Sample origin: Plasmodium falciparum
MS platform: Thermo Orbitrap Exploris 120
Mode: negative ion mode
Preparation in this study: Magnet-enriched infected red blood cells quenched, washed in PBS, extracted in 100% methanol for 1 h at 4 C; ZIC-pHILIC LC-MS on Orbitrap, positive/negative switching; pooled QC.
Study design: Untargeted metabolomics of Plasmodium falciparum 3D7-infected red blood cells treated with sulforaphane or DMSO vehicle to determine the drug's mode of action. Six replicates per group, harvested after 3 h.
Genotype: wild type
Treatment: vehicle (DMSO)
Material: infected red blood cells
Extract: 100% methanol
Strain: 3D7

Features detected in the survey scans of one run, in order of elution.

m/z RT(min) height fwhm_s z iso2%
300.205 2.95 8.7e4 21 - -
756.556 2.95 8.3e4 8 - -
599.321 2.97 6.1e5 32 - -
832.571 2.97 1.9e5 52 1 -
191.108 2.97 1.2e5 18 - -
781.544 2.97 1.2e5 33 - -
809.575 2.97 1.2e5 36 - -
195.066 2.97 1.1e5 21 - -
655.516 2.97 9.8e4 7 - -
171.066 2.97 9.7e4 18 - -
255.124 2.97 9.4e4 12 - -
829.608 2.97 8.6e4 8 - -
726.545 2.97 8.5e4 26 - -
681.531 2.97 7.5e4 31 - -
724.499 2.97 6.6e4 5 - -
185.155 2.98 3.6e5 23 - -
735.530 2.98 1.3e5 40 - -
293.166 2.98 8.8e4 11 - -
270.208 2.98 8.3e4 14 - -
675.488 2.98 7.9e4 16 - -
129.092 2.98 7.5e4 15 - -
597.305 3.00 2.2e5 25 - -
611.526 3.01 4.3e5 49 - -
564.536 3.01 3.5e5 48 - -
804.576 3.01 2.8e5 49 - -
187.134 3.01 1.3e5 21 - -
183.139 3.01 8.4e4 24 - -
91.176 3.03 6.9e5 80 - -
638.544 3.03 1.4e5 23 - -
647.466 3.03 1.2e5 65 - -
736.531 3.03 9.8e4 35 - -
747.564 3.03 9.8e4 24 - -
649.505 3.03 8.7e4 7 - -
808.571 3.04 2.5e5 42 - -
639.511 3.04 1.8e5 51 - -
88.285 3.04 1.3e5 48 - -
752.524 3.04 1.3e5 52 - -
1007.732 3.04 1.1e5 20 - -
213.150 3.04 1.0e5 25 - -
242.221 3.04 8.8e4 4 - -
94.402 3.04 6.1e4 21 - -
834.587 3.06 6.2e5 151 1 -
751.548 3.06 4.5e5 142 - -
565.540 3.06 1.9e5 55 - -
731.544 3.06 1.4e5 45 - -
79.726 3.06 1.4e5 153 - -
539.524 3.06 1.4e5 59 - -
215.165 3.06 9.8e4 23 - -
724.528 3.06 6.9e4 7 - -
70.835 3.06 6.5e4 26 - -
566.552 3.07 4.9e5 111 1 -
79.615 3.07 3.4e5 33 - -
571.289 3.07 1.6e5 26 - -
758.572 3.07 1.3e5 29 - -
79.391 3.07 1.2e5 72 - -
98.025 3.07 9.7e4 205 - -
598.308 3.07 8.3e4 4 - -
85.172 3.07 7.4e4 36 - -
623.490 3.07 7.2e4 16 - -
1035.763 3.07 7.1e4 14 - -
674.646 3.07 6.7e4 17 - -
83.170 3.07 6.2e4 5 - -
689.496 3.09 2.2e5 48 - -
611.490 3.09 1.3e5 47 - -
686.477 3.09 6.6e4 20 - -
312.299 3.09 5.8e4 10 - -
618.583 3.11 2.9e5 120 1 -
283.256 3.11 2.5e5 7 - -
125.900 3.11 8.6e4 16 - -
792.595 3.11 8.1e4 22 - -
203.129 3.11 7.5e4 10 - -
730.542 3.12 2.7e5 39 - -
584.357 3.12 2.2e5 24 - -
765.568 3.12 1.9e5 44 - -
829.608 3.12 8.9e4 6 - -
76.970 3.12 6.0e4 7 - -
796.562 3.14 4.3e5 63 - -
132.929 3.14 1.5e5 57 - -
439.256 3.14 1.2e5 15 - -
199.134 3.14 1.1e5 27 - -
130.087 3.14 8.3e4 11 - -
791.592 3.15 1.5e5 55 - -
480.310 3.15 1.2e5 22 - -
257.176 3.15 7.8e4 13 - -
701.533 3.15 7.3e4 37 - -
285.134 3.15 6.7e4 9 - -
540.331 3.17 1.4e5 18 - -
307.212 3.17 9.4e4 31 - -
93.020 3.17 9.1e4 11 - -
74.025 3.17 7.1e4 10 - -
895.591 3.17 6.5e4 5 - -
582.341 3.18 1.6e5 22 - -
352.322 3.18 8.5e4 14 - -
173.118 3.20 5.7e5 14 - -
556.326 3.20 2.3e5 22 - -
227.185 3.20 1.0e5 22 - -
257.155 3.20 9.0e4 16 - -
115.040 3.20 8.6e4 36 - -
114.936 3.21 3.9e5 113 - -
640.561 3.21 9.0e4 18 - -
